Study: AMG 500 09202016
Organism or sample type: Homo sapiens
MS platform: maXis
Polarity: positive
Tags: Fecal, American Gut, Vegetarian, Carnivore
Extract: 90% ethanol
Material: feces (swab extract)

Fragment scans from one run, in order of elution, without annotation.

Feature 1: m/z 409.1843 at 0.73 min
dominant, over 50%: 407.1913, 409.1849 | minor, up to 15%: 349.1848

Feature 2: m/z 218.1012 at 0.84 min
dominant, over 50%: 113.0373, 122.0406, 144.0817, 161.0643, 170.0730, 207.0588 | intermediate, 15 to 50%: 102.9683, 104.0308, 111.0454, 116.0679, 120.0454, 120.9775, 126.0555, 152.0299, 153.0358, 162.8579, 166.0735, 175.0855, 179.0258 | minor, up to 15%: 84.9601, 130.0648, 208.9890

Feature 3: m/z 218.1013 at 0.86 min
dominant, over 50%: 170.0712 | intermediate, 15 to 50%: 80.0591, 84.9586, 113.0387, 115.0539, 122.0398, 130.0655, 149.9627, 152.0567, 159.0388, 161.0120, 161.0561, 173.0779, 179.0236, 179.0623, 181.0869, 189.0451, 207.0568 | minor, up to 15%: 97.0633, 120.9804, 128.9880, 144.0795

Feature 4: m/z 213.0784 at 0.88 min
dominant, over 50%: 213.0781 | intermediate, 15 to 50%: 147.0370, 160.0495, 161.0661, 179.0022, 191.0663, 204.0757, 205.0171, 207.0504 | minor, up to 15%: 89.0565, 119.0784, 125.0381, 132.0368, 137.0107, 139.0507, 143.9981, 149.9670, 160.9936, 163.0267, 174.0719, 183.0737, 190.0697

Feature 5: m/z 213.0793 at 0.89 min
dominant, over 50%: 213.0793 | intermediate, 15 to 50%: 89.0620, 139.0563, 147.0376, 161.0634, 179.0040, 182.0592, 191.0679, 204.0724 | minor, up to 15%: 107.0490, 112.0800, 123.0209, 132.9597, 134.9765, 135.0043, 138.0878, 146.0435, 160.9905, 172.9776, 190.0546, 201.0365, 205.0126

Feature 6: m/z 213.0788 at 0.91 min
dominant, over 50%: 160.0458, 213.0793 | intermediate, 15 to 50%: 147.0361, 179.0006, 191.0630 | minor, up to 15%: 89.0595, 93.0702, 100.0288, 113.0356, 133.0893, 139.0528, 141.0371, 150.9714, 152.1136, 160.9919, 168.0598, 169.0206, 182.0679, 183.0807, 197.0331, 201.0764, 205.0126

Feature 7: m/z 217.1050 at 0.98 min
dominant, over 50%: 144.0808, 217.1030 | intermediate, 15 to 50%: 93.0659, 145.0802, 153.9611, 165.9851 | minor, up to 15%: 84.0466, 84.9594, 99.0069, 113.9675, 126.9773, 130.0688, 133.9230, 144.0500, 153.0182, 154.0712, 174.9670, 189.0469, 194.1328, 197.0964, 206.0719, 207.0550

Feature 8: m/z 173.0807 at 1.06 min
dominant, over 50%: 173.0790 | intermediate, 15 to 50%: 128.1087 | minor, up to 15%: 84.9621, 86.0965, 96.0898, 102.0333, 113.0367, 126.0942, 126.9577, 130.9687, 131.0611, 131.9263, 132.0078, 137.9669, 140.0367, 148.9803, 149.9432, 150.0112, 156.1029, 158.1079, 163.0424, 167.9510

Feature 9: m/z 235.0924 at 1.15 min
dominant, over 50%: 182.0599, 235.0897 | intermediate, 15 to 50%: 132.9596, 134.9769, 138.0327, 147.0401, 160.0478, 161.0432, 173.0758, 176.0620, 179.0043, 191.0300, 204.0702, 205.0148, 205.0897 | minor, up to 15%: 96.9430, 161.0691, 167.9154, 183.0599, 206.0793, 217.1128, 226.0392

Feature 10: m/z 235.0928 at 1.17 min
dominant, over 50%: 235.0907 | intermediate, 15 to 50%: 147.0417, 182.0545, 204.0764, 221.9599 | minor, up to 15%: 106.0294, 120.0638, 121.0672, 130.0330, 143.9715, 152.9521, 160.0453, 167.0370, 174.0585, 174.0722, 176.9834, 178.0045, 204.0250, 205.0145, 206.9579, 217.1073, 223.0054

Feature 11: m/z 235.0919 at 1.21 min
dominant, over 50%: 235.0917 | intermediate, 15 to 50%: 116.9645, 134.9737, 138.0324, 147.0371, 160.0496, 179.0003, 182.0596, 204.0728 | minor, up to 15%: 98.9738, 152.9980, 159.0482, 169.9348, 171.0430, 179.9957, 183.0947, 189.8723, 203.0611, 207.0270, 213.0619, 213.0804, 222.0158

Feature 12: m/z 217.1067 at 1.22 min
dominant, over 50%: 130.0706, 148.0542, 165.0935, 187.9277, 193.0163 | intermediate, 15 to 50%: 92.9007, 113.0060, 113.9663, 139.0725, 140.1268, 148.9941, 155.1144, 166.9366, 175.9838, 176.9787, 179.0011, 206.0284

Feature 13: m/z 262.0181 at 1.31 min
dominant, over 50%: 192.9947 | intermediate, 15 to 50%: 174.9856, 211.0054 | minor, up to 15%: 79.0530, 91.1115, 95.0501, 122.9761, 141.9867, 146.0631, 151.0059, 151.0356, 164.0134, 175.1211, 192.9603, 193.9995, 231.1143, 234.0187, 238.0187, 238.9631, 243.1156, 260.0586, 260.1172

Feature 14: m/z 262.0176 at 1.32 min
dominant, over 50%: 192.9957 | intermediate, 15 to 50%: 165.0002, 211.0083 | minor, up to 15%: 81.0336, 96.9384, 131.9733, 133.0635, 136.9489, 137.9901, 156.9737, 167.1079, 168.9769, 190.0545, 194.0033, 204.9460, 212.0091, 212.9865, 215.9962, 218.0253, 223.0309, 235.0553, 240.8729

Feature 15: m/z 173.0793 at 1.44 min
dominant, over 50%: 173.0829 | intermediate, 15 to 50%: 115.0126, 119.9546, 122.0243, 131.9292, 132.0031, 149.9425 | minor, up to 15%: 84.9562, 92.0839, 113.0946, 123.9884, 128.9240, 132.9769, 156.1119, 159.0319, 167.9469, 167.9676

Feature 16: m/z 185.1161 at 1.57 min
dominant, over 50%: 185.1162 | intermediate, 15 to 50%: 97.9697, 161.9685 | minor, up to 15%: 100.0770, 112.9826, 115.9618, 115.9764, 116.9743, 117.9765, 126.9706, 130.9659, 132.9743, 138.9469, 140.9937, 142.9630, 143.9591, 149.9848, 151.0277, 159.9725, 160.9694, 161.9049, 176.9896

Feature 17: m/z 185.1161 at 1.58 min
dominant, over 50%: 185.1168 | intermediate, 15 to 50%: 117.9798, 179.9560, 181.9548 | minor, up to 15%: 104.0480, 108.9577, 116.9861, 119.9510, 127.9744, 130.9634, 131.9756, 134.9602, 142.9438, 142.9632, 144.0756, 149.9777, 155.9760, 156.1415, 157.9758, 159.9689, 162.9725, 179.9791

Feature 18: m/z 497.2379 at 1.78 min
dominant, over 50%: 495.2430, 497.2372 | minor, up to 15%: 437.2344, 438.2384

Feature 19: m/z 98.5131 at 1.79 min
dominant, over 50%: 87.0041, 96.0102 | minor, up to 15%: 88.1218, 90.9539, 95.0146

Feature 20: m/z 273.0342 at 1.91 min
dominant, over 50%: 91.0553, 165.0026, 250.0175 | intermediate, 15 to 50%: 90.0523, 113.9632, 122.0612, 133.0918, 136.9604, 166.0089, 183.0094, 184.0202, 184.9913, 185.0092, 188.0144, 192.9133, 206.0241, 207.0620, 208.0066, 229.0182, 236.1205, 260.9974, 269.0287

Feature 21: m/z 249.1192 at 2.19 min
dominant, over 50%: 249.1198 | minor, up to 15%: 126.0440, 134.9819, 145.0197, 161.0648, 167.0374, 172.8734, 172.9928, 174.9948, 181.0428, 182.0480, 183.0799, 186.1836, 189.0428, 193.0418, 195.1453, 203.9510, 205.0925, 207.0527, 227.1106, 233.0742, 234.0326

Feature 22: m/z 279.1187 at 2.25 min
dominant, over 50%: 147.0378, 279.1174 | intermediate, 15 to 50%: 116.9657, 126.0474, 134.9752, 138.0340, 160.0463, 179.0001, 182.0610, 204.0716, 205.0161, 207.0553, 223.0238, 235.0886, 249.0450, 257.1024 | minor, up to 15%: 90.0610, 132.9595, 161.9990, 176.9827, 222.0177, 227.1101

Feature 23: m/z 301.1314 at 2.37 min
dominant, over 50%: 147.0393, 182.0578 | intermediate, 15 to 50%: 89.0595, 116.9653, 134.9744, 138.0345, 159.1148, 160.0473, 161.0493, 178.9995, 204.0742, 205.0138, 225.0851, 227.0944, 235.0921, 249.0382, 249.1163, 301.1277 | minor, up to 15%: 132.9569, 148.0364, 207.0511, 231.0304

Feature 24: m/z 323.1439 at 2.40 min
dominant, over 50%: 89.0601, 147.0383, 160.0466, 164.0726, 182.0607, 182.0816, 204.0727 | intermediate, 15 to 50%: 136.0769, 159.0501, 179.0008, 203.0731, 205.0169, 231.0348, 235.0918, 249.0436, 293.0665 | minor, up to 15%: 116.9648, 134.9748, 138.0341, 148.0360, 183.0589, 203.0198

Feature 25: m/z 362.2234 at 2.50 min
dominant, over 50%: 89.0599, 133.0867 | intermediate, 15 to 50%: 80.0551, 102.0688, 124.0815, 177.1131 | minor, up to 15%: 87.0431, 90.0642, 107.0701, 111.0742, 134.0904, 146.0966, 155.1003

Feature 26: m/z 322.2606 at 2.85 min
dominant, over 50%: 322.2596 | minor, up to 15%: 85.0676, 89.0585, 104.0748, 106.0651, 126.0957, 132.1000, 175.0995, 195.1420, 198.1892, 206.1437, 213.0961, 215.1399, 230.2068, 231.2269, 258.1820, 265.1300, 273.8149, 276.1388, 279.1221, 301.6815, 303.1224

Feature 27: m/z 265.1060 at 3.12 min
dominant, over 50%: 265.1048 | minor, up to 15%: 96.9164, 117.0703, 120.0872, 124.1148, 153.0592, 156.1018, 166.0838, 172.0073, 184.1755, 189.1523, 194.1034, 196.1328, 202.1259, 203.1098, 207.1296, 208.1357, 219.0234, 234.9121, 241.0982, 243.1031, 253.1556

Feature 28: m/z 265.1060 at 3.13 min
dominant, over 50%: 265.1065 | minor, up to 15%: 103.9548, 107.0852, 108.0495, 115.0725, 121.1023, 140.1116, 147.0692, 148.1193, 154.0780, 161.0810, 164.1078, 167.0864, 173.0790, 174.0931, 181.1452, 196.1375, 202.1096, 207.0577, 232.9991, 241.1329, 263.2418

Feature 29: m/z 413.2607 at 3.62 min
dominant, over 50%: 411.2519 | minor, up to 15%: 119.0872, 121.1017, 131.0868, 133.1028, 175.1503, 293.2108, 351.1794, 411.1984

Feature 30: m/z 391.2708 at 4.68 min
dominant, over 50%: 227.2023 | minor, up to 15%: 228.2059

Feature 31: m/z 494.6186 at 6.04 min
dominant, over 50%: 89.0990, 133.1438, 477.5770 | intermediate, 15 to 50%: 81.1059, 87.0838, 95.1273, 147.1812, 177.1883, 221.2292, 239.2503 | minor, up to 15%: 114.1070, 119.1408, 121.1522, 162.2100, 188.1805, 208.2162, 243.2371, 244.9075, 283.2881, 283.8222, 450.5394, 491.5390

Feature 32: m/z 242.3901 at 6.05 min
dominant, over 50%: 89.0988, 99.1267, 119.1019, 181.2325

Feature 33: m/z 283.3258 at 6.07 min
dominant, over 50%: 252.1825, 283.3246 | intermediate, 15 to 50%: 207.1394, 222.1646, 241.1772 | minor, up to 15%: 184.1373, 193.1113, 194.1318, 206.1336, 208.1557, 214.1436, 215.1496, 223.1704, 229.1715, 231.1661, 235.1572, 242.1838, 243.1751, 243.2861, 247.2968, 259.1913, 264.1837

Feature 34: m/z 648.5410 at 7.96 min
dominant, over 50%: 227.2027, 648.5383 | minor, up to 15%: 97.1010, 117.0948, 133.1061, 143.1074, 171.1414, 182.1090, 199.1750, 224.1064, 228.2074, 271.2382, 297.0971, 309.2811, 311.3049, 312.2998, 355.2542, 393.2420, 509.4430, 527.4422, 533.3818, 646.6112

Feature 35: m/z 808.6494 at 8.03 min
dominant, over 50%: 808.6520 | intermediate, 15 to 50%: 171.1394, 227.2024, 255.2330, 311.2967 | minor, up to 15%: 172.1434, 199.1719, 228.2060, 256.2377, 312.2977, 352.1791

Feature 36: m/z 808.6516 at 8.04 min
dominant, over 50%: 808.6508 | intermediate, 15 to 50%: 227.2027, 255.2333 | minor, up to 15%: 117.0906, 133.0874, 171.1387, 172.1399, 199.1712, 228.2058, 256.2356, 283.2630, 311.2956, 312.2999, 352.1720, 371.3400, 806.5330, 806.6467

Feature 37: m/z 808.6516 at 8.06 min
dominant, over 50%: 808.6530 | intermediate, 15 to 50%: 227.2025, 255.2324 | minor, up to 15%: 95.0849, 117.0908, 171.1397, 172.1391, 199.1722, 228.2028, 256.2339, 257.2466, 283.2630, 284.2713, 311.2967, 371.3354, 453.4376, 804.5646, 805.5763, 807.0123

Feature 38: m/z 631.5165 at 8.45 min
dominant, over 50%: 227.2020, 255.2336 | intermediate, 15 to 50%: 256.2368 | minor, up to 15%: 199.1713, 228.2052, 283.2654

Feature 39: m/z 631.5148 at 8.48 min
dominant, over 50%: 227.2017, 255.2331 | intermediate, 15 to 50%: 199.1707, 283.2649 | minor, up to 15%: 171.1393, 228.2054, 256.2369, 284.2676, 311.2977

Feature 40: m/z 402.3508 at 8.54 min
dominant, over 50%: 402.3503 | intermediate, 15 to 50%: 137.0603, 177.0918 | minor, up to 15%: 79.0507, 81.0728, 83.0863, 108.0566, 109.0665, 110.0725, 121.0667, 124.0534, 136.0531, 138.0685, 139.0725, 149.0630, 150.0668, 152.0829, 163.0774, 178.0947, 191.1096, 400.3719

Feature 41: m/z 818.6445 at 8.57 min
dominant, over 50%: 227.2020, 309.2799 | intermediate, 15 to 50%: 310.2831, 814.6083, 815.6131 | minor, up to 15%: 228.2053, 816.6127

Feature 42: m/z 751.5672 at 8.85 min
dominant, over 50%: 751.5686 | minor, up to 15%: 84.0871, 91.0530, 100.0805, 116.0665, 117.0928, 191.1100, 227.1986, 228.2029, 229.2044, 242.2724, 253.2236, 309.2774, 310.2838, 422.3276, 469.3189, 551.3922, 625.3474, 724.4866, 748.6296, 749.6193, 749.9046

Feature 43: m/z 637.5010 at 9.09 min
dominant, over 50%: 637.4996 | minor, up to 15%: 81.0711, 105.0718, 133.1018, 187.1469, 236.2353, 250.2531, 252.2671, 255.2377, 264.2686, 282.2827, 283.2680, 309.2891, 311.2973, 357.2805, 358.2833, 602.5916, 603.5919, 618.6176, 620.6013, 621.6041, 622.6106

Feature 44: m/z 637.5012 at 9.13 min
dominant, over 50%: 637.4996 | intermediate, 15 to 50%: 264.2695, 309.2793, 357.2785 | minor, up to 15%: 85.0984, 100.0770, 159.1193, 227.2041, 237.2257, 252.2705, 265.2717, 268.2652, 323.2661, 358.2889, 371.2199, 603.5812, 617.4380, 618.6202, 620.6031, 634.4333, 634.5120, 635.6497

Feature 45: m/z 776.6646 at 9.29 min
dominant, over 50%: 776.6697 | intermediate, 15 to 50%: 227.2044, 255.2348, 309.2821, 311.3019 | minor, up to 15%: 115.0709, 139.1133, 148.1177, 153.1272, 227.1355, 228.2036, 256.2353, 270.2707, 282.2843, 283.2659, 312.3058, 313.3037, 441.3494, 552.3295, 761.7795, 773.5625, 774.6378

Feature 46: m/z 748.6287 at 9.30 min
dominant, over 50%: 227.2016, 311.2954 | intermediate, 15 to 50%: 228.2071, 255.2355, 283.2649, 748.6277 | minor, up to 15%: 85.0678, 109.1010, 117.0900, 175.1145, 253.3067, 269.2267, 284.2661, 312.2984, 469.3287, 473.1689, 553.4160, 709.3866, 710.3804, 711.3981, 745.5679, 746.4222

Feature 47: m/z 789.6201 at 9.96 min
dominant, over 50%: 789.6223 | minor, up to 15%: 144.0490, 283.2632, 309.2795, 310.2861, 311.2914, 507.3687, 786.6822, 787.6999

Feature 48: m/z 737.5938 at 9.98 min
dominant, over 50%: 737.5939 | minor, up to 15%: 283.2665, 284.2658, 309.2819, 310.2814, 735.4490

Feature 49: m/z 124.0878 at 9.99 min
dominant, over 50%: 124.0874 | minor, up to 15%: 83.0571

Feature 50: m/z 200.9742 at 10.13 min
dominant, over 50%: 200.9754 | intermediate, 15 to 50%: 132.9602, 155.9765, 156.9842, 177.9590 | minor, up to 15%: 85.9722, 97.9427, 103.9488, 109.9669, 114.9552, 120.9586, 131.9449, 131.9767, 142.9695, 146.9598, 151.9551, 153.9660, 159.9529, 160.9486, 178.9630, 179.9795

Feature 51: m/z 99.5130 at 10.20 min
dominant, over 50%: 87.0035, 96.0101, 97.0107 | intermediate, 15 to 50%: 88.0052, 98.0072 | minor, up to 15%: 74.9365, 79.0012, 89.0009, 90.0103, 90.9477

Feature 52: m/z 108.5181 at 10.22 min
dominant, over 50%: 96.0098, 106.0147 | intermediate, 15 to 50%: 86.0065, 87.0022, 95.0126, 98.0093 | minor, up to 15%: 76.9327, 78.9989, 86.1179, 87.9930, 90.9514, 97.9536

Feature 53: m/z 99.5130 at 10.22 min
dominant, over 50%: 87.0047, 96.0096, 97.0105 | intermediate, 15 to 50%: 78.9996, 88.0055 | minor, up to 15%: 90.9473, 97.0954, 98.0119

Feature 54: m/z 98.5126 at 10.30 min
dominant, over 50%: 87.0050, 96.0101 | intermediate, 15 to 50%: 86.0083, 93.0102 | minor, up to 15%: 90.9494, 97.0104

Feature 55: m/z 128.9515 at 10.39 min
dominant, over 50%: 114.9708, 128.9491 | intermediate, 15 to 50%: 123.9625 | minor, up to 15%: 105.9537, 116.9706, 117.9787

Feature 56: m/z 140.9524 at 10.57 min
dominant, over 50%: 126.9736, 140.9505 | intermediate, 15 to 50%: 113.9648, 115.9840 | minor, up to 15%: 96.9730, 97.9627, 108.9604, 114.9839, 116.9686, 127.9728, 128.9508, 129.9756, 131.9770, 133.9232, 136.9529

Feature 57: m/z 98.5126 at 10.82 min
dominant, over 50%: 96.0113 | intermediate, 15 to 50%: 74.9579, 86.0078 | minor, up to 15%: 95.0113

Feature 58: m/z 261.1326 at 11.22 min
dominant, over 50%: 261.1356 | intermediate, 15 to 50%: 219.0661, 236.9262 | minor, up to 15%: 113.9604, 164.1546, 178.0035, 206.9104, 213.8983, 240.0597

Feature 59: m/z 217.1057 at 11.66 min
dominant, over 50%: 217.1054 | minor, up to 15%: 88.0868, 174.1742, 195.0650

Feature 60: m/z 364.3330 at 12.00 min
dominant, over 50%: 364.3314 | intermediate, 15 to 50%: 171.1398 | minor, up to 15%: 81.0734, 128.0692, 139.0712, 154.0570, 166.1342, 199.1714, 200.0450, 225.1579, 235.1485, 294.3236, 295.3138, 296.3293, 305.1556

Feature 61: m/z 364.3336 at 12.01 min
dominant, over 50%: 364.3352 | intermediate, 15 to 50%: 139.0722, 322.3208 | minor, up to 15%: 85.1008, 89.0682, 199.1747, 274.1837, 294.3188, 296.3337, 348.2991

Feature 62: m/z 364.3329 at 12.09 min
dominant, over 50%: 364.3366 | minor, up to 15%: 126.0651, 127.0360, 139.0721, 183.1348, 213.0073, 235.2207, 294.3124, 296.3352, 307.2290, 336.3339, 339.3678, 362.1534

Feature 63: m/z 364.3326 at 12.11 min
dominant, over 50%: 126.0679, 169.0332 | intermediate, 15 to 50%: 105.0674, 138.0659, 138.9650, 139.0764, 147.9692, 278.2211, 283.2693, 334.8972, 336.9016, 337.0064, 347.1510, 360.9122, 362.1424
